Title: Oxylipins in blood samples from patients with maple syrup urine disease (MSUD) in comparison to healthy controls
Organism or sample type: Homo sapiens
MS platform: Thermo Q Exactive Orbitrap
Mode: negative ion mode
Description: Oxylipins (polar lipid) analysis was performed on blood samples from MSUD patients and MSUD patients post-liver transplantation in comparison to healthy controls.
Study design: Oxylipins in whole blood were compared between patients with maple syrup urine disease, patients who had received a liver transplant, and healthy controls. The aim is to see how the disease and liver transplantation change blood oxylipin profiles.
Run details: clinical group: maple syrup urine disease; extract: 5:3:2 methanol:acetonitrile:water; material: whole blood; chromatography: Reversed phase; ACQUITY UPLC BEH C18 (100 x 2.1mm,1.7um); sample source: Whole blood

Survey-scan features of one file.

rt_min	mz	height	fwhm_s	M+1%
1.03	327.935	1.1e5	3	-
1.03	129.048	1.8e5	10	-
1.03	240.051	1.1e5	2	-
1.04	129.065	2.3e5	12	-
1.04	164.956	2.3e5	173	-
1.04	142.050	2.1e5	17	-
1.04	610.958	7.8e4	2	-
1.04	411.982	2.8e5	57	-
1.04	226.918	8.2e4	3	-
1.04	188.856	6.7e4	4	-
1.05	177.010	2.3e5	10	-
1.05	240.099	1.2e5	19	-
1.05	294.146	9.4e4	8	-
1.05	182.081	9.3e4	6	-
1.05	172.039	1.4e5	4	-
1.05	136.893	7.8e4	4	-
1.06	197.092	4.2e5	55	-
1.06	217.109	4.1e5	22	-
1.06	143.070	3.8e5	27	-
1.06	237.014	3.5e5	8	-
1.06	231.036	2.9e5	4	-
1.06	229.069	2.4e5	5	-
1.06	233.104	2.3e5	19	-
1.06	484.040	1.8e5	4	-
1.06	254.115	1.5e5	12	-
1.06	193.098	1.4e5	54	-
1.06	202.108	1.3e5	8	-
1.06	201.016	1.3e5	9	-
1.06	319.994	1.2e5	51	-
1.06	168.066	1.1e5	29	-
1.06	234.125	1.1e5	7	-
1.06	122.984	1.1e5	31	-
1.06	191.082	1.0e5	4	-
1.06	259.120	1.0e5	12	-
1.06	252.135	9.9e4	3	-
1.06	195.113	9.8e4	7	-
1.06	228.099	9.0e4	3	-
1.06	237.005	4.0e5	5	-
1.06	337.978	2.5e5	4	-
1.06	319.071	2.0e5	3	-
1.06	297.954	1.8e5	8	-
1.06	236.985	1.7e5	9	-
1.06	161.082	1.3e5	27	-
1.06	676.963	1.3e5	3	-
1.06	315.002	1.2e5	4	-
1.06	231.125	1.1e5	63	-
1.06	291.040	1.1e5	2	-
1.06	285.075	9.8e4	3	-
1.06	148.918	8.8e4	4	-
1.06	274.131	8.7e4	7	-
1.06	140.058	8.7e4	52	-
1.07	126.935	2.8e5	166	-
1.07	219.978	2.2e5	5	-
1.07	435.926	2.0e5	4	-
1.07	185.030	1.7e5	4	-
1.07	318.512	1.7e5	43	-
1.07	209.949	1.3e5	8	-
1.07	139.039	1.1e5	28	-
1.07	148.963	1.7e5	52	-
1.07	175.988	1.3e5	8	-
1.07	210.124	1.0e5	6	-
1.07	198.078	1.0e5	11	-
1.07	181.072	9.8e4	3	-
1.07	243.125	9.5e4	8	-
1.07	248.140	8.0e4	3	-
1.08	215.103	9.9e4	8	-
1.08	631.937	1.5e5	27	-
1.08	107.037	1.2e5	7	-
1.08	185.117	8.0e4	6	-
1.08	303.003	7.3e4	9	-
1.09	301.949	3.2e5	74	-
1.09	229.109	1.8e5	26	-
1.09	331.071	1.5e5	5	-
1.09	287.937	1.4e5	39	-
1.09	345.109	1.3e5	4	-
1.09	260.115	9.3e4	7	-
1.09	165.085	7.7e4	6	-
1.10	353.996	2.9e5	76	-
1.10	137.023	2.3e5	12	-
1.10	188.092	1.3e5	11	-
1.10	154.974	1.3e5	41	-
1.10	203.001	1.1e5	6	-
1.10	190.882	7.9e4	3	-
1.10	530.912	1.6e5	31	-
1.10	463.943	1.3e5	22	-
1.10	594.877	9.9e4	2	-
1.11	344.183	2.0e5	4	-
1.11	264.964	1.9e5	47	-
1.11	129.045	1.4e5	8	-
1.11	215.093	1.7e5	24	-
1.11	227.032	1.2e5	6	-
1.11	188.884	9.8e4	27	-
1.12	496.041	1.9e5	10	-
1.12	185.082	1.6e5	28	-
1.12	127.039	1.3e5	75	-
1.12	129.094	1.2e5	9	-
1.12	303.040	1.1e5	10	-
1.12	266.115	1.1e5	12	-
1.12	244.120	1.1e5	21	-
1.12	202.988	1.0e5	6	-
